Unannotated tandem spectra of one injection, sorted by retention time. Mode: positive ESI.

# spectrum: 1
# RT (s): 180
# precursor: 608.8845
# M/Z  I
133.0871  75.7
171.1109  60.3
291.1155  60.3
295.1245  53.9
324.1946  53.9
335.1391  55.1
353.2190  59.0
369.0630  56.4
450.0883  57.7
495.1245  71.8
528.7632  80.8
562.1623  70.5
606.1805  100.0
606.2372  53.9
606.3079  64.1
606.6656  65.4
606.8518  65.4
607.3224  57.7

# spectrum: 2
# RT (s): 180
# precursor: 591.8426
# M/Z  I
131.0708  58.7
132.8877  50.0
177.1328  70.0
267.1637  56.2
281.9693  67.5
307.1550  51.2
309.1926  52.5
340.0703  56.2
347.1581  55.0
353.2153  100.0
355.0610  67.5
365.1559  51.2
397.2422  70.0
404.0539  75.0
425.9618  58.7
503.2944  51.2
535.0538  68.7
576.3737  56.2

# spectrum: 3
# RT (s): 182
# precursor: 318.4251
# M/Z  I
118.8454  49.3
151.0500  50.7
173.0944  72.6
178.0714  58.9
190.0316  58.9
193.0825  65.8
224.0698  57.5
227.1461  100.0
228.9818  56.2
257.0464  67.1
275.0502  69.9
278.2467  57.5
283.1464  65.8
284.0375  52.1
285.1955  56.2
287.1609  58.9
298.1499  53.4
308.6983  56.2

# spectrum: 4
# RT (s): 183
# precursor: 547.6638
# M/Z  I
137.0618  93.2
177.1170  77.9
180.0868  79.7
206.1253  86.5
227.9295  81.3
267.1628  77.9
282.0930  100.0
301.1151  86.5
327.1566  81.3
337.8690  84.7
339.0366  77.9
383.0204  91.5
429.1583  96.6
475.7601  83.1
480.8769  81.3
496.2542  88.1
544.7151  84.7
545.1884  81.3

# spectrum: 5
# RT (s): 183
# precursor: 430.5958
# M/Z  I
100.0662  41.4
159.0631  35.2
162.0632  34.4
216.1243  100.0
221.1418  35.2
239.0827  43.0
267.1544  32.8
314.0555  30.5
318.1693  37.5
337.1078  31.3
350.3795  33.6
360.9294  29.7
393.1671  43.0
399.1423  41.4
408.8550  29.7
410.1111  35.9
415.2518  35.2
423.3545  29.7

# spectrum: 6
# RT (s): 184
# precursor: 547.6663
# M/Z  I
140.1112  27.6
215.0136  35.2
252.1171  26.2
268.1654  33.1
285.1291  100.0
286.1306  29.0
303.1210  26.9
305.0533  29.0
315.1249  33.8
343.0488  32.4
369.2162  41.4
370.1036  34.5
389.1234  31.0
391.0086  30.3
456.0341  30.3
496.8042  32.4
538.4189  33.8
545.2698  39.3

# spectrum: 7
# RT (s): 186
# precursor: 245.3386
# M/Z  I
105.0685  40.7
125.0998  50.0
135.0823  46.3
161.0617  43.5
161.9517  38.0
171.1002  70.4
172.1039  44.4
179.1082  38.0
179.8438  48.1
189.1086  37.0
195.1141  38.0
196.0211  50.0
206.2023  15.7
207.0975  40.7
222.9560  21.3
227.1252  100.0
228.1294  43.5
233.2129  24.1

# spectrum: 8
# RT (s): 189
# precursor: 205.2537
# M/Z  I
113.9605  38.3
115.0579  42.5
117.0758  34.2
118.0399  35.0
130.0387  47.5
131.8463  20.8
145.0621  100.0
146.0671  31.7
147.0450  40.0
149.0929  30.0
173.0573  70.8
174.0668  44.2
175.0367  40.0
190.0599  59.2

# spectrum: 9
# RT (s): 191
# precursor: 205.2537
# M/Z  I
117.0650  43.3
125.9828  66.7
131.0046  43.3
132.0153  37.8
145.0470  53.3
147.0136  43.3
154.9526  33.3
157.9886  41.1
171.0980  41.1
173.0577  100.0
175.0682  44.4
189.1112  46.7
191.0614  43.3

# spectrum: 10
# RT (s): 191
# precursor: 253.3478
# M/Z  I
112.0256  82.2
133.0850  80.3
142.9749  71.4
151.9904  100.0
153.0567  91.0
157.0848  78.5
167.0368  76.8
180.0547  85.7
184.0246  98.2
193.1267  91.0
211.0846  89.3
212.0917  83.9
215.0922  89.3
217.0987  100.0
227.0593  75.0
234.0765  78.5
236.1723  80.3
239.0611  76.8

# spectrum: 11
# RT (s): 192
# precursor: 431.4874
# M/Z  I
107.0476  58.4
193.0714  50.6
205.1410  49.3
207.1004  48.0
211.0904  85.7
225.0154  49.3
243.0238  57.1
245.0284  49.3
261.0522  100.0
303.9421  79.2
312.1334  50.6
323.1459  55.8
369.9005  58.4
370.2679  59.7
393.2301  57.1
412.1238  66.2
415.1017  55.8
429.3148  49.3

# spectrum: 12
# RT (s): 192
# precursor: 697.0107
# M/Z  I
139.0064  71.7
238.9626  71.7
275.0965  68.3
307.6716  76.7
325.2020  68.3
353.2228  81.7
359.0496  96.7
368.9904  96.7
379.1444  76.7
427.1246  68.3
451.0850  85.0
486.3061  75.0
552.5995  88.3
601.1509  100.0
603.1997  68.3
606.1757  68.3
621.9908  75.0
622.1943  76.7

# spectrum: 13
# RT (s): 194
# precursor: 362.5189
# M/Z  I
124.0788  80.0
133.0877  75.4
149.0591  67.7
151.1748  63.1
153.0912  66.2
177.1277  89.3
181.1161  96.9
218.1081  66.2
220.9733  66.2
221.1297  87.7
240.9752  100.0
242.0728  66.2
243.1523  80.0
265.1602  81.5
268.0871  93.9
321.0752  86.1
323.9262  66.2
331.1994  63.1

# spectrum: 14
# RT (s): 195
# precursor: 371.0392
# M/Z  I
74.9815  45.9
102.0641  46.9
133.0839  51.4
169.1467  40.6
177.1118  43.2
191.1496  40.6
193.1904  50.4
206.0482  42.3
211.1685  100.0
231.1184  46.9
232.1206  44.1
254.1370  59.5
265.1765  47.8
309.1160  53.2
319.0855  51.4
344.1073  48.7
362.2137  91.0
362.7212  46.9

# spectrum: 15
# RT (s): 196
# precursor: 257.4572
# M/Z  I
107.0867  76.9
168.1856  53.8
169.0200  76.9
203.1429  44.2
220.1607  46.2
224.0775  100.0
225.1508  88.5
240.1421  86.6
240.1914  15.4
247.0569  94.2
255.1460  53.8

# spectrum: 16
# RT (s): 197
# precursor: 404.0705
# M/Z  I
91.0567  13.7
135.0938  12.8
165.0193  19.5
166.0893  13.4
177.1151  13.7
188.1004  13.7
189.0429  14.0
210.1156  14.9
232.1356  14.3
254.1394  13.4
318.0910  15.8
321.0856  17.0
340.7126  14.0
373.7096  16.1
384.2194  14.9
387.1859  13.1
395.2247  100.0
395.7219  38.0

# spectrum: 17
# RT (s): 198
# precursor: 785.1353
# M/Z  I
110.0571  59.1
121.0635  70.4
136.0110  83.1
170.0768  60.5
225.1029  60.5
227.1282  63.4
229.0421  62.0
307.1553  100.0
351.1096  62.0
355.1284  63.4
421.1876  57.8
441.1598  60.5
443.1302  64.8
476.4458  54.9
632.1437  64.8
640.0061  59.1
692.7543  77.4
767.4584  59.1

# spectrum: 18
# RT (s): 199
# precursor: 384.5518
# M/Z  I
133.0918  67.2
159.1133  62.3
189.8094  86.9
218.9458  100.0
221.0291  65.6
239.1509  65.6
242.8747  73.8
293.0192  75.4
308.9707  65.6
325.0904  60.6
339.0581  80.3
340.0956  75.4
340.2056  59.0
359.1472  59.0
365.2543  78.7
367.2074  62.3
373.2056  70.5
382.2404  73.8

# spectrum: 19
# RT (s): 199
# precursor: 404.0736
# M/Z  I
103.1299  58.9
117.0326  64.5
133.0849  100.0
135.0613  46.7
199.1235  62.2
219.0610  51.1
221.1326  50.0
296.1366  46.7
314.1221  48.9
341.1787  52.2
361.1217  48.9
387.2716  63.3
388.2079  47.8
393.2138  53.3
393.2454  51.1
395.7189  51.1
397.2361  50.0
402.1167  51.1

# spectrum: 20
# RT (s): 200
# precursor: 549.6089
# M/Z  I
133.0666  94.5
195.0224  81.8
203.0746  80.0
230.0789  78.2
251.0818  70.9
272.9032  78.2
310.1786  74.5
400.1443  76.4
406.2162  69.1
409.2089  72.7
413.1745  72.7
480.0830  100.0
505.1527  85.5
507.1623  69.1
531.2272  87.2
534.1245  72.7
534.8972  70.9
547.1133  72.7

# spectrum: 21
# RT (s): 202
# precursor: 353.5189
# M/Z  I
124.0410  45.5
160.1314  34.6
163.0549  44.6
183.0650  36.4
190.0564  43.7
191.0450  40.0
217.0076  36.4
252.9832  44.6
268.0870  43.7
291.1223  40.9
293.1728  38.2
294.1444  34.6
302.0721  34.6
336.2181  40.0
339.1354  40.0
351.1793  100.0
351.2096  42.7
351.2774  52.8

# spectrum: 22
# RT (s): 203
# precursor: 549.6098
# M/Z  I
140.0521  80.3
168.0410  67.9
171.9968  82.2
181.0448  100.0
185.0812  83.9
199.0632  92.9
248.9991  62.5
265.1535  78.6
270.3358  73.2
276.0012  75.0
345.1075  64.3
359.1474  91.1
366.0877  66.0
413.2229  89.2
496.1917  92.9
511.1575  82.2
521.6777  82.2
531.1628  64.3

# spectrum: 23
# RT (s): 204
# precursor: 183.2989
# M/Z  I
85.0263  6.9
97.9707  6.5
100.9356  10.1
117.0241  8.2
118.0485  5.5
120.1523  5.9
125.0600  8.2
125.9872  8.4
138.0416  11.8
140.9954  6.9
141.9574  15.5
144.8889  3.6
145.1021  5.3
156.1379  100.0
157.1451  10.9

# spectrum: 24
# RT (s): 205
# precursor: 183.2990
# M/Z  I
97.0622  12.8
97.9698  18.5
113.9627  5.4
141.9631  18.5
151.0329  7.7
156.1356  100.0
157.1372  16.2
170.0561  16.5
172.0778  9.4

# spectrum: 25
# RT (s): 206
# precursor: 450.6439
# M/Z  I
131.0663  54.7
133.0891  51.6
155.1039  52.6
177.1123  86.3
179.1110  57.9
195.1202  54.7
221.1350  100.0
250.0427  49.5
265.1716  49.5
268.9640  55.8
309.1899  53.7
318.1160  54.7
349.0587  51.6
376.0865  53.7
389.1615  49.5
433.2522  49.5
441.1516  57.9
444.2241  53.7

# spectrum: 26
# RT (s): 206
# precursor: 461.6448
# M/Z  I
133.0876  50.5
144.0701  56.3
149.0153  50.5
188.0991  100.0
208.1324  52.4
232.1281  56.3
263.1264  63.1
267.1693  57.3
276.1550  54.4
297.6831  51.5
312.9776  52.4
349.1591  52.4
370.2756  51.5
406.7368  52.4
450.2766  73.8
458.7921  68.0
459.2778  97.1
459.3110  81.5

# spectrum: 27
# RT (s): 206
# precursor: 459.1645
# M/Z  I
133.0872  53.0
140.0687  62.8
210.1117  58.8
221.1359  100.0
230.1575  61.8
232.1296  46.1
274.1810  51.0
276.1530  95.1
298.1638  58.8
307.1624  46.1
309.1915  50.0
317.6974  55.9
382.2032  54.9
416.8425  61.8
436.8208  46.1
450.7821  51.9
457.1491  59.8
457.1978  55.9

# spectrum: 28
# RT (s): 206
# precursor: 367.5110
# M/Z  I
101.0597  38.1
150.0639  39.0
159.0483  41.9
161.0088  39.0
251.1299  68.6
295.0801  37.1
299.9735  45.7
303.0688  41.0
307.0090  39.0
310.1718  42.9
326.0924  53.3
341.1378  68.6
341.9661  37.1
349.1851  41.9
355.1511  41.0
365.1427  39.0
365.1849  100.0
365.2249  41.0

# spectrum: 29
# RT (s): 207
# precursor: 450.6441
# M/Z  I
102.0662  34.0
103.1241  32.0
133.0863  63.4
155.1015  43.8
178.1205  34.6
180.0815  39.2
199.1286  33.3
221.1380  100.0
245.0691  30.7
265.1714  36.6
276.1570  37.9
287.0601  37.3
357.1261  31.4
360.0911  30.7
405.9240  30.7
406.2431  69.3
411.1405  54.2
448.1998  33.3

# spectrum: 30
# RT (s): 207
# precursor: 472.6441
# M/Z  I
211.1195  36.2
221.1242  39.9
271.1579  36.2
303.0932  38.4
368.1008  32.6
402.1131  35.5
411.1342  43.5
412.1577  38.4
417.1068  34.8
419.2223  35.5
429.1608  44.2
449.1059  54.4
461.2634  54.4
461.7620  31.9
462.7757  37.0
463.2680  47.1
469.7800  100.0
470.7871  39.1

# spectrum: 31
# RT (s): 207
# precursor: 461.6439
# M/Z  I
127.0795  70.7
129.0517  81.6
133.0892  81.6
149.1104  70.7
151.0355  72.3
221.1360  80.0
226.9306  72.3
309.0343  75.4
406.1404  80.0
411.2805  80.0
418.6604  75.4
436.7638  84.6
438.1776  100.0
441.2439  76.9
450.2829  83.1
458.7825  86.2
459.2798  93.9
459.7804  93.9

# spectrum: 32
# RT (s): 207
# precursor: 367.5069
# M/Z  I
134.9945  41.4
158.0764  50.8
188.1088  44.0
227.0685  33.6
234.2502  37.1
237.0906  45.7
251.1210  100.0
251.1672  51.7
253.1226  41.4
307.0510  38.8
309.0133  34.5
310.1723  70.7
332.6674  37.1
349.2002  71.5
357.0622  43.1
357.1938  42.2
365.1258  72.4
365.2589  48.3

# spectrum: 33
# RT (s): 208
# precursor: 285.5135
# M/Z  I
95.0578  27.7
151.0183  41.2
155.1065  42.0
177.0324  31.9
181.0493  31.1
184.0598  35.3
195.0087  43.7
217.1602  26.0
219.1730  37.8
222.0481  32.8
223.0988  35.3
248.2059  31.9
255.0984  30.2
257.0690  29.4
262.1303  30.2
263.1588  31.9
276.7689  40.3
283.1460  100.0

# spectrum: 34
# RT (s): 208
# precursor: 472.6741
# M/Z  I
133.0872  41.0
155.0989  36.0
167.0676  38.9
177.1084  95.7
199.1291  42.4
221.1342  100.0
243.1523  63.3
265.1638  47.5
287.1761  76.3
287.6905  35.2
317.0735  36.0
397.2359  39.6
407.6771  38.1
450.2698  36.0
461.2555  56.1
461.7596  66.2
469.2662  40.3
470.2428  59.7

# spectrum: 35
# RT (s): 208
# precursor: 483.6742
# M/Z  I
87.1026  62.2
102.0802  57.1
133.0825  51.0
133.1034  53.1
158.0938  51.0
166.0868  88.8
182.1214  56.1
188.1088  56.1
232.1265  55.1
254.1364  100.0
311.1816  50.0
439.2482  49.0
461.2594  55.1
461.8000  63.3
472.8047  56.1
480.8005  100.0
481.2996  80.6
481.8007  81.6

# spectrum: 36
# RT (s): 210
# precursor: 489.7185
# M/Z  I
158.9904  52.9
164.8889  57.4
174.0300  80.9
182.0488  69.1
193.0851  60.3
210.1144  89.7
230.1392  54.4
279.1300  61.8
301.0837  58.8
337.1268  57.4
422.1637  75.0
434.0472  60.3
457.2790  52.9
472.7831  72.1
480.8095  100.0
483.2746  70.6
487.2802  92.7
488.2029  55.9

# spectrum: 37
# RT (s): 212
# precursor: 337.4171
# M/Z  I
127.0883  29.3
166.0918  39.6
171.0094  44.8
181.0865  37.1
193.7880  37.9
198.0876  28.4
221.0706  29.3
232.0597  56.1
248.9835  32.8
256.8295  34.5
261.1453  31.9
286.0729  41.4
291.2003  38.8
291.8423  48.3
293.0534  28.4
303.2071  39.6
335.1136  35.4
335.1790  100.0

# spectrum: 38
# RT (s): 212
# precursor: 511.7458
# M/Z  I
137.0628  48.2
208.0260  43.1
209.1524  32.8
223.1431  32.8
227.1611  45.2
268.0412  42.3
276.1566  31.4
295.6919  35.0
299.9457  29.9
464.1584  37.2
478.8196  31.4
484.2635  38.7
498.0014  32.8
502.8103  69.3
503.3165  46.7
505.2926  100.0
505.7917  62.8
509.2702  42.3

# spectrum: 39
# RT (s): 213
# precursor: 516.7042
# M/Z  I
133.0845  71.3
175.0946  59.8
177.1110  60.9
185.1949  62.1
243.1528  60.9
288.1698  55.2
362.2268  56.3
367.2078  54.0
495.2838  56.3
505.2958  54.0
505.3718  55.2
507.1041  65.5
513.8083  100.0
514.0991  57.5
514.2092  58.6
514.2974  79.3
514.8120  57.5
516.7083  71.3

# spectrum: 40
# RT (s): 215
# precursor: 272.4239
# M/Z  I
128.0612  92.3
133.8204  71.2
140.0615  78.8
155.0121  82.7
159.0833  75.0
169.0999  80.8
171.0797  84.6
172.0866  94.2
173.0917  90.4
195.0612  76.9
198.0959  88.5
198.1295  86.5
210.1894  80.8
214.0866  76.9
215.1419  100.0
229.1082  82.7
238.1543  82.7
253.0399  86.5

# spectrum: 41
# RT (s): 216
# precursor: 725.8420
# M/Z  I
145.0230  65.1
195.0862  66.7
207.8251  84.2
221.1179  73.1
251.0644  65.1
257.0399  63.5
315.1137  73.1
367.1999  68.3
405.2381  82.5
451.2578  81.0
453.1235  66.7
559.5610  74.6
592.1844  69.9
605.1078  65.1
631.1232  95.3
673.2053  73.1
707.7523  100.0
721.8795  98.4

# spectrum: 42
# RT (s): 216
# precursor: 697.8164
# M/Z  I
124.8354  59.7
167.0032  71.7
177.1115  86.6
255.1011  76.1
272.1050  97.0
299.9422  71.7
313.1075  58.2
325.9734  65.7
335.0660  64.2
337.1340  58.2
343.1071  59.7
359.1774  74.7
413.1257  59.7
455.2477  56.7
525.3738  65.7
595.5054  100.0
609.0489  61.2
695.4046  59.7

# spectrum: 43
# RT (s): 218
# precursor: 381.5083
# M/Z  I
133.0826  39.1
146.1008  49.1
177.1089  60.0
199.1249  46.4
229.0600  40.0
242.1499  41.8
263.1229  41.8
281.0712  47.3
307.0924  61.8
311.2130  44.6
319.1207  40.0
319.1491  38.2
325.1515  37.3
339.2011  38.2
364.2020  39.1
374.2134  41.8
379.1740  40.0
379.2063  100.0

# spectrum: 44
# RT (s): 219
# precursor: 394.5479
# M/Z  I
133.0942  56.0
144.0736  82.7
149.0979  49.3
167.0651  48.0
177.9493  65.3
185.1165  54.7
211.0702  64.0
258.1161  69.3
335.1756  46.7
345.1927  48.0
348.9806  66.7
361.2318  49.3
371.0263  48.0
375.1418  68.0
375.2189  49.3
377.2139  69.3
379.1677  69.3
387.1547  100.0

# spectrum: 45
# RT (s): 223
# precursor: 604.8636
# M/Z  I
183.1033  61.4
221.1446  69.3
240.0802  68.2
247.0910  56.8
248.0395  54.6
281.1280  65.9
297.1065  56.8
299.8975  50.0
319.1456  63.6
375.7237  68.2
413.0855  56.8
439.2271  50.0
494.3057  50.0
517.3202  62.5
545.1791  54.6
561.1296  75.0
569.7916  72.8
604.8588  100.0

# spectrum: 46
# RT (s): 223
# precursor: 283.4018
# M/Z  I
107.0503  100.0
117.0715  45.6
128.0635  32.4
130.9956  36.8
142.8654  43.0
155.0344  36.8
167.1499  38.6
172.1143  47.4
189.1328  39.5
211.0685  34.2
211.1337  34.2
212.0742  37.7
223.1966  33.3
225.0879  66.7
247.1286  43.0
258.2183  32.4
265.2480  35.1
281.1492  36.0

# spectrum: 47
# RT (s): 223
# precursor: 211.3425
# M/Z  I
95.0810  21.5
109.0991  40.9
119.0840  100.0
123.0812  60.2
134.0967  30.1
135.1146  50.5
137.0943  52.7
149.0589  58.1
149.1270  46.2
151.1233  36.5
155.1013  49.5
176.1413  36.5
177.1089  29.0
180.0947  16.1
195.1224  36.5

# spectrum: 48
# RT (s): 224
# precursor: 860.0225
# M/Z  I
127.0435  14.8
161.0567  16.5
175.1079  13.9
308.8033  12.6
344.0847  15.5
387.2408  12.9
441.1493  100.0
441.2998  23.5
442.1543  63.9
443.1485  15.5
445.1764  26.1
504.9696  14.5
653.2149  13.2
673.1647  14.5
674.0941  14.2
682.4879  15.8
712.0785  14.5
721.7145  13.9

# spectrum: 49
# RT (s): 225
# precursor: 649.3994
# M/Z  I
145.0639  48.0
176.0859  48.0
177.1223  54.0
231.1296  48.0
233.1491  63.0
243.1449  48.0
262.8038  62.0
265.1619  56.0
275.7206  46.0
307.1833  54.0
322.0633  54.0
568.6812  71.0
606.8618  59.0
632.4291  50.0
645.8698  50.0
646.1866  56.0
646.3944  100.0
646.8868  66.0

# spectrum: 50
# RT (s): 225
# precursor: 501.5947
# M/Z  I
181.9739  14.4
182.0276  15.6
189.0758  15.0
197.0447  14.4
222.0629  14.4
223.1373  13.8
227.1313  20.1
253.1225  15.3
381.1926  15.3
387.1273  14.4
399.1149  14.1
424.2760  13.5
440.8383  14.1
441.1517  100.0
442.1524  47.0
443.1544  23.7
455.6558  14.7
457.2838  13.8

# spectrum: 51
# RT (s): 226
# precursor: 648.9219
# M/Z  I
199.1167  49.5
216.1118  69.7
289.1164  47.5
305.0879  57.6
318.2473  52.5
331.2114  53.5
333.1537  48.5
337.1393  100.0
338.1421  65.7
557.6292  63.6
595.3605  48.5
596.1812  55.5
613.4124  53.5
621.2719  49.5
628.1438  59.6
645.8813  95.0
646.3836  80.8
647.0417  47.5

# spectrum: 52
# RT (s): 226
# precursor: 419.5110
# M/Z  I
113.0597  50.0
133.0851  46.1
139.1144  48.0
145.0626  47.1
162.0606  54.9
198.0178  45.1
203.0946  52.9
205.0856  100.0
217.1161  53.9
235.0983  76.5
265.1029  71.6
266.1102  65.7
285.1385  51.0
330.1140  47.1
384.1231  54.9
401.1629  51.0
402.9072  46.1
417.2365  51.0

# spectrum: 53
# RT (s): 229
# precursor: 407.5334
# M/Z  I
99.0519  71.9
139.0417  78.1
143.1011  81.2
147.0499  98.4
147.1175  87.5
158.1139  67.2
158.8978  71.9
189.0239  89.0
192.0749  82.8
199.0269  75.0
251.1261  71.9
273.0382  81.2
347.1917  73.4
350.1190  75.0
357.1072  89.0
359.1289  82.8
405.1066  82.8
405.1845  100.0

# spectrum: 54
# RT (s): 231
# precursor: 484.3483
# M/Z  I
123.0768  44.7
144.0783  78.0
156.1063  40.6
165.1062  43.9
169.1129  52.1
177.1104  100.0
221.1358  58.5
223.8899  45.5
232.1369  48.0
243.1553  44.7
254.1378  48.0
266.1619  54.5
287.1841  41.5
311.1323  39.8
345.8655  41.5
353.7200  43.1
441.1471  82.1
480.2659  40.6

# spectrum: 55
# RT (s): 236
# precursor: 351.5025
# M/Z  I
111.0443  40.7
119.9605  33.3
130.0546  51.1
133.0666  25.2
162.0630  31.9
226.9362  29.6
249.1561  42.2
253.1729  31.1
266.1456  31.1
273.0764  25.9
280.1080  31.9
280.9744  28.9
281.7920  26.7
293.1759  25.9
306.1796  31.1
335.2227  28.9
348.3154  32.6
349.1974  100.0

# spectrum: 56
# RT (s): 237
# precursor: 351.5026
# M/Z  I
102.0902  51.9
125.0934  59.5
150.1028  41.8
153.0566  53.2
165.0934  49.4
183.1107  40.5
198.1044  45.6
205.0469  46.9
208.9280  64.6
223.1015  54.4
232.0082  73.4
232.1022  46.9
287.1609  43.0
325.0620  57.0
333.2115  57.0
336.9333  51.9
349.1966  100.0
349.2332  69.6

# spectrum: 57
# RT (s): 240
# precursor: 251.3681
# M/Z  I
91.0586  100.0
98.9885  80.0
133.9725  75.6
134.0577  97.7
149.1004  91.1
153.0888  71.1
160.9053  91.1
185.0056  77.8
193.9710  55.5
200.8526  11.1
211.9788  31.1
249.1125  100.0
249.1405  84.4

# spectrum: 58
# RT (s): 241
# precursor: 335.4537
# M/Z  I
77.9911  72.7
128.9612  72.7
137.0582  72.7
149.0032  81.8
166.1587  89.1
167.0832  98.2
175.0737  80.0
201.0585  61.8
252.1581  100.0
259.1593  83.6
260.1018  96.4
279.1570  61.8
287.0803  92.7
289.1232  74.5
317.0950  70.9
317.1624  85.5
317.2013  78.2
333.1192  61.8

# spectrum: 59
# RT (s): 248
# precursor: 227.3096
# M/Z  I
122.9599  56.6
129.9912  71.0
153.0395  66.7
167.1140  52.2
187.9504  21.7
207.1090  100.0
209.1611  56.6

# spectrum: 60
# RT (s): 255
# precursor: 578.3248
# M/Z  I
113.0597  62.0
131.0662  59.0
146.0960  49.0
199.1232  59.0
316.0787  53.0
323.8757  55.0
351.8965  66.0
371.7008  53.0
372.2265  52.0
375.2379  61.0
422.1924  53.0
427.2066  53.0
510.0786  64.0
557.6617  52.0
569.8296  61.0
575.8386  71.0
576.3210  51.0
578.3281  100.0

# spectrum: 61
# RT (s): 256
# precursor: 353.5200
# M/Z  I
95.0888  72.1
123.0724  90.2
149.1294  65.6
175.0657  72.1
240.9843  91.8
242.9959  70.5
263.1651  80.3
279.1103  50.8
283.1364  100.0
283.1699  55.7
293.0774  77.0
297.1101  57.4
300.1630  65.6
315.8915  68.9
337.1599  59.0
351.1507  49.2
351.2012  67.2
351.2924  65.6

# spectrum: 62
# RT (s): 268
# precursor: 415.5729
# M/Z  I
150.0540  68.2
171.0927  48.2
171.1109  62.4
178.8766  50.6
216.0765  54.1
228.1276  45.9
232.7543  55.3
233.0639  55.3
235.0789  67.0
269.9305  50.6
277.0500  47.1
300.1043  57.7
324.9400  47.1
328.1251  58.8
352.0682  50.6
356.2878  50.6
359.1738  50.6
398.2323  100.0

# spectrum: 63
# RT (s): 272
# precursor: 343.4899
# M/Z  I
146.1176  65.2
184.9351  71.8
227.1281  54.4
229.1353  89.1
243.1044  80.5
249.0463  76.1
253.2109  97.9
272.2430  13.0
287.0934  71.8
295.1859  52.2
303.2002  21.7
304.9486  89.1
325.1946  100.0
341.2010  54.4
341.4032  32.6

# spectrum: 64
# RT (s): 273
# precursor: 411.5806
# M/Z  I
119.0514  40.6
125.1156  56.4
162.9049  42.6
199.0968  47.5
223.1341  59.4
245.0749  40.6
261.0070  48.5
297.9883  42.6
306.9703  43.6
347.0874  41.6
348.8725  41.6
349.9956  47.5
351.2287  100.0
370.0876  56.4
371.2022  53.4
375.1954  41.6
395.2483  41.6
409.2167  43.6

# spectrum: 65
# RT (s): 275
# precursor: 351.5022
# M/Z  I
90.0552  72.7
145.0471  72.7
165.0781  87.3
175.0525  100.0
221.1120  81.8
222.1605  76.3
227.0096  80.0
274.8160  78.2
286.0730  65.4
289.1872  80.0
293.0466  72.7
293.1624  85.4
296.1403  70.9
304.2854  98.1
304.9104  100.0
307.1936  67.3
336.2872  69.0
349.1860  70.9

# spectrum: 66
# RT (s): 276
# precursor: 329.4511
# M/Z  I
123.0371  27.1
133.8227  36.4
157.1172  100.0
171.0979  25.7
204.0453  30.0
210.1260  38.6
210.1519  32.9
236.8360  27.9
237.0137  32.2
238.1513  29.3
247.1755  46.4
268.2628  31.4
275.1921  29.3
293.1692  26.4
309.1948  35.7
311.2131  32.2
327.1960  27.1
327.6892  34.3

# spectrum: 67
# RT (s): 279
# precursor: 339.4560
# M/Z  I
113.0619  92.1
125.0580  82.3
132.9865  68.7
156.0668  76.5
179.1111  80.4
192.9970  78.5
243.1202  56.9
244.9912  100.0
245.1189  64.7
273.1830  62.8
280.1252  92.1
281.1855  96.1
297.0760  84.3
302.1311  56.9
321.0040  86.3
323.2249  74.5
337.1022  82.3
337.1983  56.9

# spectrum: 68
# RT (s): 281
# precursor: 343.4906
# M/Z  I
155.1064  63.1
176.0780  80.0
181.1777  69.2
189.0813  100.0
195.0975  61.6
198.0821  64.6
217.1571  64.6
226.2171  67.7
236.1142  83.1
237.1118  66.2
240.2376  92.3
244.9942  87.7
245.1904  72.3
257.0752  64.6
299.1230  93.9
300.1562  73.9
327.2034  58.5
334.1748  83.1

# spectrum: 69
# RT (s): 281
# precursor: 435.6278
# M/Z  I
109.1366  52.5
127.0390  63.7
139.9298  60.0
153.0493  47.5
201.0951  58.8
203.0974  51.2
234.8961  56.2
259.1560  47.5
283.0695  47.5
322.1204  60.0
333.0120  50.0
334.2148  67.5
340.9698  47.5
375.2189  48.7
411.0826  61.2
420.2777  51.2
433.2181  100.0
433.2528  50.0

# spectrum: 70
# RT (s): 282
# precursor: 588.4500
# M/Z  I
102.0728  63.4
124.0818  63.4
146.0937  58.4
155.0999  100.0
164.0930  52.5
169.1079  57.4
207.0947  52.5
209.1237  55.5
254.1458  49.5
301.8440  58.4
311.2449  52.5
366.1907  51.5
397.2248  54.4
415.3248  50.5
459.6692  60.4
495.9616  50.5
585.6096  52.5
585.7492  56.4

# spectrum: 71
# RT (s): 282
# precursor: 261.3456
# M/Z  I
125.1068  42.9
128.9838  66.1
153.1552  71.4
161.0971  60.7
182.9978  51.8
202.9925  51.8
217.1981  91.1
229.9916  21.4
233.1309  78.6
241.0709  76.8
242.8968  100.0
242.9929  19.6
244.9942  55.4
245.1218  91.1
245.2091  39.3
246.1789  71.4
259.1336  62.5

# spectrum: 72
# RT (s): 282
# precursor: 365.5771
# M/Z  I
95.0884  22.6
120.9693  26.8
126.0529  47.9
138.0674  24.2
146.9026  22.1
148.0599  24.7
224.0921  21.6
229.1143  25.3
240.2300  44.2
245.1092  24.2
247.8672  23.1
260.1496  30.5
262.2153  100.0
281.8957  22.1
307.2693  44.7
308.2765  26.3
362.7760  28.4
363.2108  25.8

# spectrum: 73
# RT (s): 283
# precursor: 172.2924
# M/Z  I
93.1318  65.8
114.0879  94.5
114.9437  35.6
128.1051  60.3
128.9837  52.1
131.0570  54.8
131.9993  60.3
133.9815  47.9
140.1180  47.9
142.1150  53.4
156.1412  100.0
157.0174  56.2

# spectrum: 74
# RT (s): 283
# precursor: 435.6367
# M/Z  I
133.0827  66.2
135.1192  70.4
217.1100  64.8
223.9432  69.0
239.1163  62.0
240.2251  69.0
249.1499  74.6
262.1912  70.4
269.1237  74.6
278.0874  78.9
318.0590  62.0
365.2696  62.0
366.2704  70.4
366.3085  70.4
373.0022  67.6
380.1559  67.6
418.3546  70.4
433.2458  100.0

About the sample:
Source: Homo sapiens
MS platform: maXis
Preparation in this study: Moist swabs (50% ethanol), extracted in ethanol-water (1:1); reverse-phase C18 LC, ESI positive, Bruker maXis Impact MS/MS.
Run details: material: skin swab; clinical group: healthy; method: electrospray ionization (positive), C18 reverse phase, maXis Impact; extract: ethanol-water (1:1)
Study: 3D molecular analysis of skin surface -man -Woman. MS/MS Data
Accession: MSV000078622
